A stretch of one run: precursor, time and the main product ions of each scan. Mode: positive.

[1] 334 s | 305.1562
Product m/z | 190.871 | 233.109 | 248.033 | 260.174 | 282.983 | 294.213 | 303.106 | 303.153 | 303.201 | 305.155
relative abundance | 97 | 73 | 104 | 114 | 62 | 73 | 97 | 69 | 73 | 1000

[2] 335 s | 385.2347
Product m/z | 135.006 | 239.085 | 273.030 | 284.110 | 321.316 | 338.343 | 365.822 | 380.968 | 383.186 | 385.234
relative abundance | 61 | 65 | 59 | 59 | 67 | 141 | 61 | 59 | 78 | 1000

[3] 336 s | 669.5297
Product m/z | 228.992 | 339.231 | 340.227 | 507.415 | 508.424 | 551.265 | 651.514 | 667.511 | 667.553 | 669.524
relative abundance | 94 | 271 | 120 | 102 | 102 | 94 | 65 | 112 | 82 | 1000

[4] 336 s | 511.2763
Product m/z | 225.957 | 256.983 | 271.149 | 325.044 | 327.052 | 341.074 | 342.072 | 493.263 | 508.582 | 509.586
relative abundance | 39 | 59 | 39 | 65 | 38 | 42 | 60 | 115 | 1000 | 522

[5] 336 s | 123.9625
Product m/z | 83.061 | 123.960
relative abundance | 317 | 1000

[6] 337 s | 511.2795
Product m/z | 210.952 | 238.968 | 256.983 | 257.309 | 341.054 | 451.387 | 493.265 | 494.262 | 508.581 | 509.585
relative abundance | 25 | 40 | 24 | 43 | 29 | 32 | 77 | 55 | 1000 | 412

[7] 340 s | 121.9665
Product m/z | 108.955 | 114.971 | 121.963
relative abundance | 89 | 47 | 1000

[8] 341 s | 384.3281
Product m/z | 81.040 | 153.071 | 216.888 | 241.154 | 295.149 | 329.158 | 362.657 | 377.319 | 382.333 | 384.330
relative abundance | 36 | 29 | 32 | 26 | 25 | 25 | 32 | 31 | 44 | 1000

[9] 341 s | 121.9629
Product m/z | 98.946 | 121.964
relative abundance | 41 | 1000

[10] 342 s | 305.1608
Product m/z | 171.018 | 206.996 | 216.858 | 219.107 | 221.987 | 239.883 | 299.905 | 300.882 | 305.159
relative abundance | 36 | 47 | 36 | 34 | 34 | 51 | 34 | 42 | 1000

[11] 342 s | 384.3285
Product m/z | 123.015 | 137.133 | 230.121 | 249.147 | 320.844 | 338.341 | 346.216 | 369.059 | 382.322 | 384.330
relative abundance | 30 | 24 | 31 | 33 | 27 | 43 | 30 | 27 | 58 | 1000

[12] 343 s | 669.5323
Product m/z | 339.232 | 340.235 | 507.420 | 508.418 | 568.390 | 601.486 | 611.232 | 644.598 | 667.505 | 669.525
relative abundance | 75 | 51 | 109 | 51 | 38 | 57 | 42 | 47 | 115 | 1000

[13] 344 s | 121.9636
Product m/z | 79.949 | 113.954 | 121.962
relative abundance | 53 | 68 | 1000

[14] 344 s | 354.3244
Product m/z | 95.016 | 117.069 | 131.089 | 313.284 | 314.298 | 323.215 | 331.306 | 332.302 | 349.317 | 354.320
relative abundance | 82 | 89 | 87 | 379 | 89 | 70 | 1000 | 192 | 96 | 428

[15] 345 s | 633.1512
Product m/z | 227.035 | 324.289 | 345.120 | 356.066 | 357.062 | 371.106 | 374.099 | 430.089 | 629.458 | 633.151
relative abundance | 48 | 50 | 54 | 66 | 51 | 53 | 139 | 51 | 50 | 1000

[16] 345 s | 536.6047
Product m/z | 123.036 | 219.096 | 237.044 | 281.307 | 282.273 | 363.174 | 414.239 | 533.432 | 534.233 | 534.601
relative abundance | 286 | 408 | 326 | 286 | 408 | 469 | 296 | 357 | 306 | 1000

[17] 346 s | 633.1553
Product m/z | 225.054 | 355.071 | 356.071 | 357.074 | 371.107 | 373.098 | 629.432 | 630.471 | 631.337 | 633.148
relative abundance | 54 | 54 | 61 | 61 | 76 | 110 | 59 | 80 | 90 | 1000

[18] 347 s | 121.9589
Product m/z | 99.948 | 121.963
relative abundance | 33 | 1000

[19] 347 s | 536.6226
Product m/z | 153.101 | 179.063 | 267.912 | 282.277 | 299.289 | 407.220 | 464.243 | 500.258 | 507.809 | 534.599
relative abundance | 389 | 445 | 417 | 1000 | 417 | 459 | 375 | 375 | 431 | 389

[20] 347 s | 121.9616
Product m/z | 120.963 | 121.963 | 122.068 | 122.092
relative abundance | 35 | 1000 | 35 | 58

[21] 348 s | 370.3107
Product m/z | 95.013 | 109.093 | 111.996 | 245.032 | 296.295 | 331.301 | 355.087 | 368.342 | 368.422 | 370.314
relative abundance | 45 | 47 | 49 | 42 | 49 | 63 | 51 | 78 | 435 | 1000

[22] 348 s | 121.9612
Product m/z | 82.019 | 121.962
relative abundance | 35 | 1000

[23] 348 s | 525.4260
Product m/z | 133.081 | 171.032 | 271.157 | 287.968 | 331.300 | 507.417 | 508.420 | 522.598 | 523.605 | 525.427
relative abundance | 62 | 66 | 69 | 58 | 80 | 277 | 179 | 688 | 350 | 1000

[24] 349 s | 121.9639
Product m/z | 119.014 | 121.963
relative abundance | 49 | 1000

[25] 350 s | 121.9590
Product m/z | 95.021 | 110.508 | 121.963
relative abundance | 26 | 39 | 1000

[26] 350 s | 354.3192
Product m/z | 75.026 | 187.154 | 211.189 | 235.136 | 296.125 | 313.289 | 314.291 | 331.301 | 349.313 | 354.318
relative abundance | 107 | 90 | 99 | 99 | 99 | 203 | 140 | 1000 | 113 | 343

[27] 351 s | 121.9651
Product m/z | 83.055 | 90.944 | 121.964
relative abundance | 122 | 47 | 1000

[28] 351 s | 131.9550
Product m/z | 89.054 | 121.963 | 122.969 | 123.964 | 131.958
relative abundance | 75 | 1000 | 84 | 51 | 84

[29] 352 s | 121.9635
Product m/z | 91.003 | 94.898 | 98.001 | 103.952 | 121.962
relative abundance | 39 | 23 | 42 | 24 | 1000

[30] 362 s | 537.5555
Product m/z | 223.104 | 253.257 | 281.296 | 282.280 | 283.284 | 284.287 | 299.306 | 300.309 | 534.601 | 535.364
relative abundance | 12 | 16 | 279 | 1000 | 264 | 11 | 615 | 152 | 12 | 14

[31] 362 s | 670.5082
Product m/z | 123.077 | 339.224 | 340.228 | 419.222 | 449.278 | 507.417 | 508.416 | 667.508 | 667.573 | 668.507
relative abundance | 361 | 1000 | 392 | 361 | 402 | 712 | 526 | 505 | 608 | 526

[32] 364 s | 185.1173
Product m/z | 114.953 | 125.968 | 132.963 | 159.961 | 160.969 | 161.968 | 162.993 | 164.961 | 179.977 | 185.114
relative abundance | 169 | 64 | 172 | 98 | 72 | 155 | 62 | 64 | 217 | 1000

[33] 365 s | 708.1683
Product m/z | 195.054 | 356.062 | 357.066 | 373.093 | 381.913 | 448.122 | 498.945 | 686.525 | 705.310 | 708.168
relative abundance | 46 | 56 | 57 | 48 | 46 | 49 | 44 | 42 | 52 | 1000

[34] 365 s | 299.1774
Product m/z | 184.887 | 231.890 | 233.886 | 253.181 | 297.235
relative abundance | 959 | 834 | 792 | 1000 | 917

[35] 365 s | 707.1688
Product m/z | 223.061 | 355.071 | 356.064 | 357.068 | 371.099 | 372.102 | 373.100 | 432.079 | 447.124 | 707.172
relative abundance | 83 | 68 | 103 | 53 | 53 | 58 | 91 | 36 | 80 | 1000

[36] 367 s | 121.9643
Product m/z | 93.070 | 103.951 | 121.963
relative abundance | 76 | 50 | 1000

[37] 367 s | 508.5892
Product m/z | 83.087 | 196.060 | 254.284 | 284.335 | 351.172 | 382.266 | 425.781 | 493.514 | 506.381 | 506.471
relative abundance | 426 | 508 | 1000 | 770 | 492 | 443 | 475 | 508 | 475 | 475

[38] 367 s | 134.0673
Product m/z | 89.057 | 109.076 | 115.961 | 123.960 | 134.069
relative abundance | 136 | 93 | 65 | 1000 | 386

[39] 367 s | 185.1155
Product m/z | 114.951 | 115.961 | 118.939 | 118.958 | 132.960 | 133.970 | 139.985 | 143.956 | 161.966 | 185.113
relative abundance | 35 | 44 | 68 | 46 | 141 | 128 | 35 | 75 | 153 | 1000

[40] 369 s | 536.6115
Product m/z | 159.117 | 282.277 | 298.109 | 299.306 | 375.296 | 471.790 | 489.806 | 507.810 | 533.473 | 536.612
relative abundance | 29 | 231 | 27 | 122 | 27 | 52 | 92 | 29 | 37 | 1000

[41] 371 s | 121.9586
Product m/z | 95.050
relative abundance | 1000

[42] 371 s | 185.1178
Product m/z | 110.953 | 116.944 | 117.982 | 132.961 | 133.970 | 143.957 | 161.969 | 163.966
relative abundance | 170 | 148 | 304 | 163 | 326 | 200 | 1000 | 215

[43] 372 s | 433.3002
Product m/z | 179.000 | 194.994 | 196.973 | 197.007 | 198.990 | 210.991 | 229.001 | 281.106 | 361.194 | 433.299
relative abundance | 112 | 115 | 64 | 172 | 78 | 84 | 81 | 83 | 64 | 1000

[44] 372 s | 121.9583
Product m/z | 121.097 | 121.963 | 122.070
relative abundance | 45 | 1000 | 78

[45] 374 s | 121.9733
Product m/z | 80.933 | 82.929 | 98.936 | 103.952 | 119.956
relative abundance | 828 | 621 | 621 | 759 | 1000

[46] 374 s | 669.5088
Product m/z | 339.229 | 340.232 | 341.237 | 367.159 | 507.421 | 602.485 | 652.516 | 652.548 | 667.490 | 667.559
relative abundance | 686 | 279 | 222 | 257 | 1000 | 257 | 229 | 350 | 279 | 257

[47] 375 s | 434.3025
Product m/z | 178.996 | 199.011 | 210.991 | 213.003 | 229.000 | 232.995 | 247.010 | 249.075 | 267.088 | 434.304
relative abundance | 670 | 371 | 763 | 609 | 464 | 423 | 773 | 443 | 495 | 1000

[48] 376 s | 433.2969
Product m/z | 194.995 | 196.976 | 197.010 | 229.001 | 230.003 | 267.086 | 281.105 | 283.088 | 351.190 | 433.301
relative abundance | 81 | 73 | 191 | 90 | 47 | 113 | 134 | 141 | 56 | 1000

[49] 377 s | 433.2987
Product m/z | 180.981 | 197.009 | 198.993 | 210.988 | 229.001 | 247.010 | 249.076 | 281.104 | 351.187 | 433.299
relative abundance | 69 | 173 | 56 | 56 | 209 | 61 | 96 | 140 | 66 | 1000

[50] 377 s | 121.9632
Product m/z | 98.948 | 103.951 | 121.963
relative abundance | 41 | 51 | 1000

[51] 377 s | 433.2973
Product m/z | 178.996 | 194.996 | 197.009 | 198.012 | 213.008 | 214.982 | 229.002 | 267.094 | 281.104 | 433.299
relative abundance | 83 | 46 | 76 | 67 | 77 | 62 | 169 | 67 | 101 | 1000

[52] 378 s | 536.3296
Product m/z | 281.292 | 282.279 | 299.307 | 309.104 | 365.169 | 366.169 | 421.224 | 477.280 | 490.806 | 533.453
relative abundance | 409 | 866 | 507 | 591 | 1000 | 366 | 683 | 535 | 345 | 359

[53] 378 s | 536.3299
Product m/z | 115.054 | 282.278 | 293.135 | 299.307 | 365.166 | 381.795 | 421.214 | 426.790 | 471.806 | 489.807
relative abundance | 301 | 797 | 308 | 1000 | 849 | 496 | 308 | 301 | 338 | 925

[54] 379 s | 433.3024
Product m/z | 197.010 | 210.989 | 213.003 | 229.001 | 231.013 | 267.093 | 281.105 | 283.095 | 349.199 | 433.300
relative abundance | 261 | 129 | 222 | 194 | 100 | 235 | 187 | 185 | 120 | 1000

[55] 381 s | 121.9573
Product m/z | 103.951
relative abundance | 1000

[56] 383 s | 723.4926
Product m/z | 495.269 | 496.266 | 551.331 | 552.335 | 607.391 | 608.394 | 663.454 | 664.458 | 685.435 | 686.442
relative abundance | 196 | 114 | 284 | 112 | 319 | 212 | 1000 | 408 | 500 | 138

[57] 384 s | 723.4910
Product m/z | 495.267 | 551.326 | 607.390 | 608.396 | 609.401 | 663.456 | 664.455 | 665.460 | 685.433 | 686.437
relative abundance | 190 | 329 | 385 | 202 | 65 | 1000 | 518 | 152 | 385 | 121

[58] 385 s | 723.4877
Product m/z | 439.203 | 495.265 | 551.327 | 552.335 | 607.392 | 608.394 | 663.453 | 664.458 | 685.437 | 686.440
relative abundance | 139 | 295 | 320 | 102 | 497 | 197 | 1000 | 518 | 462 | 121

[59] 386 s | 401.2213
Product m/z | 299.164 | 352.680 | 353.182 | 353.679 | 354.176 | 354.676 | 364.056 | 370.203 | 379.005 | 389.715
relative abundance | 75 | 1000 | 349 | 296 | 200 | 109 | 69 | 83 | 95 | 105

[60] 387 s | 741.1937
Product m/z | 149.040 | 239.096 | 299.060 | 356.070 | 359.025 | 415.036 | 429.092 | 430.092 | 503.102 | 685.444
relative abundance | 352 | 234 | 1000 | 286 | 215 | 319 | 463 | 229 | 641 | 305

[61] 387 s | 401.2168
Product m/z | 115.958 | 199.076 | 278.089 | 327.154 | 352.680 | 353.184 | 353.677 | 354.181 | 368.001 | 379.000
relative abundance | 120 | 141 | 126 | 114 | 1000 | 707 | 260 | 156 | 272 | 207

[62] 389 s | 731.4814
Product m/z | 607.392 | 663.462 | 664.451 | 686.438 | 687.446 | 688.438 | 691.423 | 692.409 | 704.461 | 729.505
relative abundance | 112 | 120 | 127 | 1000 | 950 | 290 | 83 | 93 | 107 | 93

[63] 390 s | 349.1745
Product m/z | 111.077 | 181.078 | 183.891 | 212.094 | 239.975 | 251.124 | 285.173 | 346.773 | 347.165 | 347.206
relative abundance | 396 | 517 | 586 | 396 | 396 | 431 | 414 | 448 | 1000 | 414

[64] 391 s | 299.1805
Product m/z | 115.072 | 125.958 | 133.085 | 160.110 | 253.185 | 256.272 | 259.873 | 283.179 | 297.158 | 299.182
relative abundance | 101 | 90 | 62 | 70 | 73 | 101 | 79 | 152 | 73 | 1000

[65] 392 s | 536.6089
Product m/z | 281.301 | 282.280 | 299.300 | 310.314 | 426.801 | 471.797 | 489.808 | 533.449 | 534.596 | 536.612
relative abundance | 67 | 32 | 36 | 40 | 32 | 46 | 179 | 42 | 46 | 1000

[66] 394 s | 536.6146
Product m/z | 226.879 | 282.280 | 283.277 | 299.303 | 300.311 | 318.794 | 444.808 | 487.807 | 489.808 | 536.614
relative abundance | 56 | 226 | 72 | 81 | 68 | 59 | 91 | 57 | 130 | 1000

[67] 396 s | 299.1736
Product m/z | 124.010 | 177.110 | 181.152 | 186.988 | 215.877 | 234.991 | 253.172 | 256.027 | 259.107 | 281.247
relative abundance | 839 | 968 | 806 | 774 | 774 | 1000 | 936 | 839 | 1000 | 839

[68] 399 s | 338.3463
Product m/z | 97.063 | 100.080 | 111.040 | 114.087 | 115.101 | 125.131 | 139.112 | 209.084 | 209.193 | 338.342
relative abundance | 278 | 287 | 226 | 261 | 261 | 217 | 235 | 243 | 243 | 1000

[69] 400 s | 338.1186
Product m/z | 80.941 | 139.112 | 149.131 | 165.095 | 190.036 | 225.106 | 303.303 | 321.316 | 336.118 | 336.186
relative abundance | 221 | 266 | 283 | 239 | 257 | 239 | 487 | 1000 | 354 | 398

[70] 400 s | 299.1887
Product m/z | 133.083 | 154.129 | 186.002 | 239.138 | 252.099 | 253.033 | 253.179 | 272.090 | 283.172 | 299.186
relative abundance | 73 | 51 | 121 | 76 | 76 | 59 | 62 | 76 | 62 | 1000

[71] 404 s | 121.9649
Product m/z | 103.948 | 121.964
relative abundance | 36 | 1000

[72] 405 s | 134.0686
Product m/z | 79.047 | 89.052 | 115.959 | 123.960 | 134.069
relative abundance | 45 | 43 | 70 | 146 | 1000

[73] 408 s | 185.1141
Product m/z | 114.952 | 116.947 | 125.946 | 132.969 | 133.970 | 140.995 | 143.959 | 161.969 | 163.963 | 185.112
relative abundance | 148 | 109 | 98 | 173 | 91 | 105 | 159 | 351 | 134 | 1000

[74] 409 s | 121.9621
Product m/z | 121.941 | 121.962 | 122.068 | 122.088
relative abundance | 66 | 1000 | 98 | 35

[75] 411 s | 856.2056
Product m/z | 225.061 | 227.034 | 355.077 | 356.073 | 359.028 | 371.099 | 372.108 | 373.097 | 448.113 | 856.206
relative abundance | 239 | 249 | 296 | 451 | 239 | 672 | 338 | 484 | 301 | 1000

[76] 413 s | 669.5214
Product m/z | 213.008 | 233.151 | 297.025 | 339.236 | 340.237 | 341.229 | 507.419 | 602.494 | 667.508 | 669.523
relative abundance | 110 | 145 | 96 | 159 | 167 | 134 | 167 | 134 | 90 | 1000

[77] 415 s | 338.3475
Product m/z | 125.129 | 135.115 | 209.082 | 212.200 | 235.131 | 251.203 | 268.092 | 321.313 | 336.142 | 338.343
relative abundance | 131 | 86 | 73 | 81 | 70 | 81 | 73 | 102 | 78 | 1000

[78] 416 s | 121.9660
Product m/z | 116.972 | 121.963
relative abundance | 47 | 1000

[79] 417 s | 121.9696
Product m/z | 80.934 | 116.956 | 118.949
relative abundance | 571 | 1000 | 476

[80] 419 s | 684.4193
Product m/z | 93.011 | 513.257 | 569.323 | 570.323 | 625.382 | 626.385 | 627.385 | 681.534 | 681.576 | 682.572
relative abundance | 88 | 355 | 328 | 244 | 1000 | 568 | 120 | 104 | 213 | 95

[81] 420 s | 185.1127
Product m/z | 114.954 | 116.967 | 132.961 | 134.957 | 143.960 | 145.955 | 150.961 | 161.968 | 179.976 | 185.114
relative abundance | 133 | 73 | 159 | 73 | 133 | 120 | 71 | 388 | 137 | 1000

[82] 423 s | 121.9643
Product m/z | 119.012 | 121.963
relative abundance | 94 | 1000

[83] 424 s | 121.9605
Product m/z | 80.936 | 90.948 | 93.064 | 119.016 | 121.962
relative abundance | 25 | 38 | 31 | 42 | 1000

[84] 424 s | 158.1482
Product m/z | 96.969 | 102.085 | 114.973 | 115.968 | 118.973 | 133.974 | 134.968 | 135.976 | 148.965
relative abundance | 696 | 1000 | 348 | 935 | 543 | 696 | 457 | 696 | 783

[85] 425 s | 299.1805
Product m/z | 239.146 | 241.141 | 253.034 | 253.175 | 279.232 | 283.180 | 293.984 | 297.169 | 297.233 | 299.184
relative abundance | 74 | 56 | 72 | 56 | 63 | 58 | 115 | 61 | 94 | 1000

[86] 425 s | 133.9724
Product m/z | 92.898 | 123.959 | 133.971
relative abundance | 348 | 1000 | 290

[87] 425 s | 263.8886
Product m/z | 156.986 | 200.090 | 203.113 | 211.884 | 219.175 | 253.902 | 262.131
relative abundance | 73 | 73 | 123 | 63 | 66 | 85 | 1000

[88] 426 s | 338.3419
Product m/z | 113.091 | 149.129 | 155.107 | 205.171 | 212.196 | 219.228 | 221.222 | 239.006 | 321.320 | 338.340
relative abundance | 140 | 281 | 140 | 187 | 152 | 222 | 152 | 152 | 637 | 1000

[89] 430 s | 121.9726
Product m/z | 119.016
relative abundance | 1000

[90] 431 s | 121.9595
Product m/z | 94.057 | 99.938 | 103.951 | 113.964 | 121.962
relative abundance | 80 | 96 | 54 | 80 | 1000

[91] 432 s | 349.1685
Product m/z | 101.055 | 114.065 | 163.153 | 217.855 | 221.114 | 253.111 | 285.075 | 316.192 | 337.101 | 347.166
relative abundance | 296 | 398 | 235 | 235 | 235 | 235 | 276 | 296 | 235 | 1000

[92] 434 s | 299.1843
Product m/z | 125.095 | 133.065 | 133.080 | 197.108 | 226.991 | 253.035 | 253.181 | 254.195 | 283.178 | 299.184
relative abundance | 54 | 48 | 72 | 48 | 64 | 54 | 155 | 52 | 74 | 1000

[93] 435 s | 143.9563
Product m/z | 121.962 | 131.959 | 132.968 | 133.975
relative abundance | 1000 | 104 | 10 | 14

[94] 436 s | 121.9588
Product m/z | 109.938 | 121.963
relative abundance | 59 | 1000

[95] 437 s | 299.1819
Product m/z | 89.055 | 156.147 | 163.095 | 191.073 | 210.055 | 239.148 | 271.113 | 283.175 | 283.206 | 299.182
relative abundance | 80 | 49 | 76 | 54 | 58 | 76 | 52 | 241 | 58 | 1000

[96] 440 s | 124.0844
Product m/z | 82.061 | 83.056 | 111.953 | 120.008 | 124.084
relative abundance | 9 | 13 | 14 | 12 | 1000

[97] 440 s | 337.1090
Product m/z | 83.083 | 111.077 | 114.086 | 135.115 | 209.074 | 249.978 | 279.178 | 298.087 | 335.142 | 337.104
relative abundance | 86 | 78 | 86 | 69 | 75 | 92 | 92 | 101 | 72 | 1000

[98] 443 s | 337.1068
Product m/z | 95.088 | 111.070 | 139.107 | 156.134 | 227.860 | 237.223 | 282.274 | 335.154 | 335.210 | 337.107
relative abundance | 56 | 58 | 141 | 58 | 85 | 51 | 61 | 73 | 63 | 1000

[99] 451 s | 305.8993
Product m/z | 190.869 | 208.881 | 226.894 | 246.861 | 253.877 | 254.887 | 264.872 | 280.886 | 281.875 | 282.883
relative abundance | 125 | 417 | 714 | 135 | 214 | 114 | 244 | 127 | 122 | 1000

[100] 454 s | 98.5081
Product m/z | 77.995 | 87.000 | 87.063 | 87.999 | 89.958 | 90.944 | 96.005 | 96.110
relative abundance | 59 | 1000 | 41 | 59 | 20 | 81 | 746 | 47

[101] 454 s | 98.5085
Product m/z | 77.994 | 87.000 | 87.057 | 87.998 | 90.940 | 91.049 | 95.009 | 95.981 | 96.005 | 97.004
relative abundance | 118 | 946 | 37 | 37 | 102 | 37 | 73 | 42 | 1000 | 127

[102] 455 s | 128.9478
Product m/z | 79.018 | 86.951 | 88.902 | 88.947 | 97.001 | 106.987 | 118.965 | 119.935 | 125.955 | 128.948
relative abundance | 42 | 51 | 38 | 100 | 102 | 36 | 44 | 78 | 36 | 1000

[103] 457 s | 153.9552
Product m/z | 84.952 | 90.946 | 108.955 | 112.952 | 113.960 | 130.965 | 131.945 | 131.969 | 148.977 | 149.980
relative abundance | 213 | 133 | 148 | 176 | 1000 | 596 | 142 | 321 | 540 | 154

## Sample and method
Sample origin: Homo sapiens
Acquired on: maXis
Run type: standard
Project: DrugMetabolism
